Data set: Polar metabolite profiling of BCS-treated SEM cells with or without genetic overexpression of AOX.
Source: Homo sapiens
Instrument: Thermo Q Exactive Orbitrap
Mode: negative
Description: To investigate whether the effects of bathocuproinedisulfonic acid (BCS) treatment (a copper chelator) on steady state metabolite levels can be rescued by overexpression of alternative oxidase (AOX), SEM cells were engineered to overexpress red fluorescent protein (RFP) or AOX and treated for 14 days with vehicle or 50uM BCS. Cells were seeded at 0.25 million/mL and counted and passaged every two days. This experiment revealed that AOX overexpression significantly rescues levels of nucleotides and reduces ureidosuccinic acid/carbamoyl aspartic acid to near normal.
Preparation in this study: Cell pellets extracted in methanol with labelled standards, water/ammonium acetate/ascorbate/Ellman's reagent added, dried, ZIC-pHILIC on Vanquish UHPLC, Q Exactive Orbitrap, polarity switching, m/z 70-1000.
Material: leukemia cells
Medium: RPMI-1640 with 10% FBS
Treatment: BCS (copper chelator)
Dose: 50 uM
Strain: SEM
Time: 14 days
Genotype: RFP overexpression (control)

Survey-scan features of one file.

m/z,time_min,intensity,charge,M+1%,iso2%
335.050,6.51,8.2e4,-,-,-
291.160,6.52,6.2e4,-,-,-
440.970,6.52,5.6e4,-,-,-
276.987,6.54,1.2e6,-,-,-
275.979,6.54,1.2e6,-,-,-
812.923,6.54,1.0e6,-,-,-
426.937,6.54,9.7e5,-,-,-
303.974,6.54,8.8e5,-,-,-
586.993,6.54,8.4e5,-,-,-
274.000,6.54,7.3e5,-,-,-
261.980,6.54,5.8e5,-,-,-
98.743,6.54,5.5e5,-,-,-
106.996,6.54,4.6e5,-,-,-
594.980,6.54,3.6e5,1,63,-
197.993,6.54,3.3e5,-,-,-
138.017,6.54,3.1e5,-,-,-
84.332,6.54,3.1e5,-,-,-
108.003,6.54,2.9e5,-,-,-
584.976,6.54,2.8e5,-,-,-
625.951,6.54,2.4e5,-,-,-
781.954,6.54,2.3e5,-,-,-
363.039,6.54,2.2e5,-,-,-
166.014,6.54,2.2e5,-,-,-
185.118,6.54,2.1e5,-,-,-
112.012,6.54,2.0e5,-,-,-
277.943,6.54,1.8e5,-,-,-
100.012,6.54,1.8e5,-,-,-
116.983,6.54,1.7e5,-,-,-
334.975,6.56,9.1e4,-,-,-
384.975,6.57,3.3e5,1,23,-
275.137,6.57,6.2e4,-,-,-
337.022,6.59,3.0e5,-,-,-
80.780,6.59,2.6e5,-,-,-
274.997,6.59,1.4e5,-,-,-
197.996,6.59,1.4e5,-,-,-
749.983,6.59,1.2e5,-,-,-
218.024,6.59,9.7e4,-,-,-
80.779,6.59,9.0e4,-,-,-
80.891,6.59,7.8e4,-,-,-
196.040,6.59,7.3e4,-,-,-
233.016,6.59,6.7e4,-,-,-
153.990,6.59,6.7e4,-,-,-
183.987,6.59,6.2e4,-,-,-
425.988,6.62,3.3e5,-,-,-
362.969,6.62,1.5e5,-,-,-
199.991,6.62,1.3e5,-,-,-
197.977,6.62,1.2e5,-,-,-
715.014,6.62,8.9e4,-,-,-
802.933,6.62,7.8e4,-,-,-
274.891,6.62,6.6e4,-,-,-
362.806,6.62,6.4e4,-,-,-
130.051,6.62,5.8e4,-,-,-
459.905,6.64,5.5e4,-,-,-
334.996,6.64,1.2e5,-,-,-
165.019,6.64,9.7e4,-,-,-
131.071,6.64,8.4e4,-,-,-
200.986,6.64,7.3e4,-,-,-
134.025,6.64,7.0e4,-,-,-
126.020,6.64,6.1e4,-,-,-
394.911,6.66,9.5e4,-,-,-
121.029,6.67,1.0e6,-,-,-
143.071,6.67,2.1e5,-,-,-
255.019,6.67,9.2e4,-,-,-
141.092,6.67,9.0e4,-,-,-
117.056,6.67,8.4e4,-,-,-
750.979,6.67,7.9e4,-,-,-
156.001,6.67,7.4e4,-,-,-
143.035,6.67,5.8e4,-,-,-
131.023,6.67,5.6e4,-,-,-
198.060,6.67,5.6e4,-,-,-
363.030,6.69,6.5e4,-,-,-
99.009,6.69,1.3e6,-,-,-
295.886,6.69,5.8e4,-,-,-
172.142,6.69,5.8e4,-,-,-
770.962,6.72,1.1e5,-,-,-
129.030,6.72,8.2e4,-,-,-
118.030,6.72,5.7e4,-,-,-
122.007,6.72,5.5e4,-,-,-
303.045,6.74,6.9e4,-,-,-
535.029,6.74,6.9e4,-,-,-
219.015,6.74,6.2e4,-,-,-
700.023,6.74,6.1e4,-,-,-
159.015,6.74,5.9e4,-,-,-
150.042,6.74,5.9e4,-,-,-
185.112,6.74,5.6e4,-,-,-
173.118,6.77,5.9e4,-,-,-
270.101,6.79,1.7e5,-,-,-
166.054,6.79,1.4e5,-,-,-
193.024,6.79,6.9e4,-,-,-
236.005,6.82,3.1e5,-,-,-
721.002,6.82,1.5e5,-,-,-
135.971,6.82,1.0e5,-,-,-
96.009,6.85,6.5e4,-,-,-
117.056,6.85,6.5e4,-,-,-
118.014,6.85,5.8e4,-,-,-
197.979,6.87,7.3e4,-,-,-
134.025,6.87,6.0e4,-,-,-
200.986,6.90,5.9e4,-,-,-
335.038,6.92,8.7e4,-,-,-
254.015,6.95,1.2e6,-,-,-
